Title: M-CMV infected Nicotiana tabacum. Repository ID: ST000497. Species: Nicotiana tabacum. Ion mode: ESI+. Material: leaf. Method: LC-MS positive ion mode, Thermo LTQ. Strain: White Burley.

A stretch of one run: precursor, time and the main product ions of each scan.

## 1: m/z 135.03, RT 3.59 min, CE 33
strong (>30%): 134.95
weak (<5%): 88.91

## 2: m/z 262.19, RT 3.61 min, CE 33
strong (>30%): 200.29
medium (5-30%): 244.18 201.30

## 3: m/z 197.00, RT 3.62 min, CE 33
strong (>30%): 180.13 179.17 165.00 164.08 163.07
medium (5-30%): 178.03 168.06 151.28 150.49
weak (<5%): 169.19

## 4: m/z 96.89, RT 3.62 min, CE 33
strong (>30%): 96.87 95.95

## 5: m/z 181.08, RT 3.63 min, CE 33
strong (>30%): 133.98 132.91
medium (5-30%): 134.94 132.00

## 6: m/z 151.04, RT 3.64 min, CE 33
strong (>30%): 122.99
medium (5-30%): 150.97 132.84 123.97 122.06

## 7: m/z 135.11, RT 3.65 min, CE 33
strong (>30%): 135.01
medium (5-30%): 89.00
weak (<5%): 116.96 107.04

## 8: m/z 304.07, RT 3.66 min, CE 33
strong (>30%): 286.97
medium (5-30%): 286.32 285.22 199.03

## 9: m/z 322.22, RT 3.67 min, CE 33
strong (>30%): 305.25

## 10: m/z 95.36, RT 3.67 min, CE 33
strong (>30%): 93.85

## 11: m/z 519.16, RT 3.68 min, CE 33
strong (>30%): 357.14 341.31 339.19 323.24
medium (5-30%): 501.13 327.20 321.25 291.28
weak (<5%): 217.11

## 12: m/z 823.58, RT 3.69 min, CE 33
strong (>30%): 661.27 643.48
medium (5-30%): 805.32 629.28

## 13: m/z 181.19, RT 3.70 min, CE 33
strong (>30%): 133.99 133.01
medium (5-30%): 163.05 135.03 132.06
weak (<5%): 148.94

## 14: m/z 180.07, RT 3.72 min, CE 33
strong (>30%): 162.98 133.95 132.95
medium (5-30%): 162.16 160.97 151.07 135.07 132.03

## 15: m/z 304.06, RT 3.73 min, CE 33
strong (>30%): 286.78
medium (5-30%): 199.09
weak (<5%): 285.23 200.12

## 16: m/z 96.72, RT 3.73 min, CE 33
strong (>30%): 96.80
weak (<5%): 68.88

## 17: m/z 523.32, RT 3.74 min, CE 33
strong (>30%): 504.45 329.24
medium (5-30%): 506.54 505.45 503.56 331.27 330.19 193.23 192.13

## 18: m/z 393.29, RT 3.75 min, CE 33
strong (>30%): 375.43 273.26 231.16 203.03 185.15 149.07
medium (5-30%): 374.26 361.35 357.13 333.34 303.27 279.84 278.55 232.30 213.20 201.15 167.01 150.00

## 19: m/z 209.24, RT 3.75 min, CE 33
strong (>30%): 191.01
medium (5-30%): 179.97 177.95 175.94 136.13 135.09 134.08 133.02
weak (<5%): 192.06 176.90

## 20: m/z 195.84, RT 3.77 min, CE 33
strong (>30%): 163.82
medium (5-30%): 178.04 177.11 162.89
weak (<5%): 181.67

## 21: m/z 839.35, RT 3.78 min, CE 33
strong (>30%): 821.38 659.32
medium (5-30%): 820.61 802.51 789.43 788.35 677.29
weak (<5%): 803.49 554.37

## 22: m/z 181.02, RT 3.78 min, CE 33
strong (>30%): 163.04 133.98 133.03
medium (5-30%): 162.02 149.09 134.97 131.97

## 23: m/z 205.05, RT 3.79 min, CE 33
strong (>30%): 187.00 185.99
medium (5-30%): 187.98 170.07 169.11 149.16

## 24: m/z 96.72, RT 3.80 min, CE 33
strong (>30%): 96.94
weak (<5%): 68.88

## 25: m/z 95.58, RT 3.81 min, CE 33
strong (>30%): 95.78
weak (<5%): 66.90

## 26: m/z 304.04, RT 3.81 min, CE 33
strong (>30%): 286.77
medium (5-30%): 286.07 199.00 166.07
weak (<5%): 285.20

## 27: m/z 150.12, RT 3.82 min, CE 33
strong (>30%): 149.91
medium (5-30%): 131.98 131.04 122.91
weak (<5%): 148.12 133.11 130.01 121.97

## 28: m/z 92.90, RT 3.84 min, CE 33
strong (>30%): 92.90
medium (5-30%): 60.86
weak (<5%): 90.87 74.96

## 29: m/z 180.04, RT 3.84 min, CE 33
strong (>30%): 163.05
medium (5-30%): 133.96 133.01 131.90

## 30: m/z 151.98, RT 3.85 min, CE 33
strong (>30%): 134.84 123.03
medium (5-30%): 152.06 134.08 133.02 132.00 124.09

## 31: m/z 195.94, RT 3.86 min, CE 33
strong (>30%): 163.81
medium (5-30%): 178.03 177.11 162.86 150.12
weak (<5%): 181.64

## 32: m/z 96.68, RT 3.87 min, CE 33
strong (>30%): 96.94 95.78

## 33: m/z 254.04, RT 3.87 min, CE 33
strong (>30%): 236.95

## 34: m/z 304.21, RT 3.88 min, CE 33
strong (>30%): 286.81
medium (5-30%): 285.40 198.95
weak (<5%): 286.02

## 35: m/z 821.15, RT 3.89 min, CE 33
strong (>30%): 659.27 627.36
medium (5-30%): 303.31
weak (<5%): 803.41 789.39 698.20

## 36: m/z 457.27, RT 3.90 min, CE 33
strong (>30%): 439.07 191.17
medium (5-30%): 421.07 403.29 209.06 133.12

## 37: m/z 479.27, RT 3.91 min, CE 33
strong (>30%): 435.31
medium (5-30%): 460.44 436.34 393.31 289.17

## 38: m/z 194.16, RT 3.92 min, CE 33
strong (>30%): 166.03
medium (5-30%): 167.13

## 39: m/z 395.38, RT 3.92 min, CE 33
strong (>30%): 275.20 264.86 153.05
medium (5-30%): 378.51 377.40 376.60 363.22 359.27 347.82 276.33 233.16 215.16 203.17 185.09
weak (<5%): 362.27 334.26

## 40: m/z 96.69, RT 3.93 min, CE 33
strong (>30%): 96.78 95.86

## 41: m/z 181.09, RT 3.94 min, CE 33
strong (>30%): 162.95 133.96 132.95
medium (5-30%): 162.18 148.96 135.00 132.18

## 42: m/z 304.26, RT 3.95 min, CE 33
strong (>30%): 286.79
medium (5-30%): 285.16 199.03

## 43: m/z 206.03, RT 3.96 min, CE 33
strong (>30%): 188.82
medium (5-30%): 187.04 169.98

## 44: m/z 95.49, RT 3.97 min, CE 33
strong (>30%): 95.90 94.81

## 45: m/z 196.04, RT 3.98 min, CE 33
strong (>30%): 163.93 149.95
medium (5-30%): 177.03 163.16

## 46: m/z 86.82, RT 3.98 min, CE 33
strong (>30%): 86.90
weak (<5%): 68.83

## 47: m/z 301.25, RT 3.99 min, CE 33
strong (>30%): 134.01 133.01
medium (5-30%): 271.20 270.16

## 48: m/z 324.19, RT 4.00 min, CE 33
strong (>30%): 294.20 190.03
medium (5-30%): 295.17 293.19 191.13 171.93
weak (<5%): 189.33

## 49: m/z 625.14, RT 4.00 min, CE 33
strong (>30%): 324.33 323.33
weak (<5%): 325.43

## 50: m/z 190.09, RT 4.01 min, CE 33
strong (>30%): 173.00
medium (5-30%): 154.97

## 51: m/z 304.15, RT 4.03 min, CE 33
strong (>30%): 286.88
medium (5-30%): 285.44 199.05

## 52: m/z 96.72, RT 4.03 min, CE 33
strong (>30%): 96.90 95.83

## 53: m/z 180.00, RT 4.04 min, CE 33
strong (>30%): 162.98 134.00 132.93
medium (5-30%): 162.08 161.12 151.09 148.05 134.95 131.88 95.02
weak (<5%): 147.00

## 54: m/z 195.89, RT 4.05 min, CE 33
strong (>30%): 164.00 163.22
medium (5-30%): 181.77 178.01 176.99
weak (<5%): 134.08

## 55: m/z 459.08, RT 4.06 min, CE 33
strong (>30%): 211.03 193.09
medium (5-30%): 441.08 423.27 175.08 135.15

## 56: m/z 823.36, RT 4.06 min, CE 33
strong (>30%): 805.34 791.43 773.36 700.41 660.29 659.30 627.44 538.17
medium (5-30%): 804.57 790.56 789.40 668.48 661.33 643.36 629.48 628.33 611.52 506.33

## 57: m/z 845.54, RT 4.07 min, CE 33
strong (>30%): 814.45 813.41
medium (5-30%): 723.50 722.34 691.43 690.43

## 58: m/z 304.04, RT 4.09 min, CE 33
strong (>30%): 286.97
medium (5-30%): 286.37 285.25 199.06

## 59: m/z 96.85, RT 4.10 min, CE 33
strong (>30%): 96.90
weak (<5%): 69.06

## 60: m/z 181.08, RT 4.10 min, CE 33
strong (>30%): 162.97
medium (5-30%): 134.02
weak (<5%): 132.96

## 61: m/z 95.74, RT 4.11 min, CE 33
strong (>30%): 95.89 94.91

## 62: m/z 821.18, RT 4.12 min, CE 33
strong (>30%): 659.31 627.39
medium (5-30%): 803.59 789.43 641.42 583.48 303.28

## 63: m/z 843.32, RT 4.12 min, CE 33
strong (>30%): 811.47 542.31 541.38
medium (5-30%): 812.48 767.49 543.37 409.33

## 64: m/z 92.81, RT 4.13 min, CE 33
strong (>30%): 92.96
medium (5-30%): 60.82

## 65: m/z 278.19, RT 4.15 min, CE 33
strong (>30%): 233.22
medium (5-30%): 234.16 191.15 155.02 116.99 104.97 90.81

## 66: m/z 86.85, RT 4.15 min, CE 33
strong (>30%): 86.87
weak (<5%): 68.92

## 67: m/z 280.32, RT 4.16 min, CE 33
strong (>30%): 234.11
medium (5-30%): 235.14 233.31 204.87 192.09 156.06 148.95 117.94 116.90 106.00 104.95 92.01 90.85
weak (<5%): 206.05 155.07

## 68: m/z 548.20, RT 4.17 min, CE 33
strong (>30%): 531.11

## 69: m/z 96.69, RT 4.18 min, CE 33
strong (>30%): 96.86 95.88

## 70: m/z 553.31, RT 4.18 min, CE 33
strong (>30%): 331.15 245.00
medium (5-30%): 535.32 510.43 509.45 508.79 491.41 374.37 332.21 330.34 311.25 246.13 203.04
weak (<5%): 492.41

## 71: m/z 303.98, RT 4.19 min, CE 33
strong (>30%): 286.88
medium (5-30%): 286.26 199.21
weak (<5%): 285.23 198.58

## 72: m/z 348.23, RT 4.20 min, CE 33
strong (>30%): 330.99
medium (5-30%): 313.08 209.01

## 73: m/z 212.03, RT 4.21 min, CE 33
strong (>30%): 195.12

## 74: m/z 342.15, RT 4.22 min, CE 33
strong (>30%): 325.18
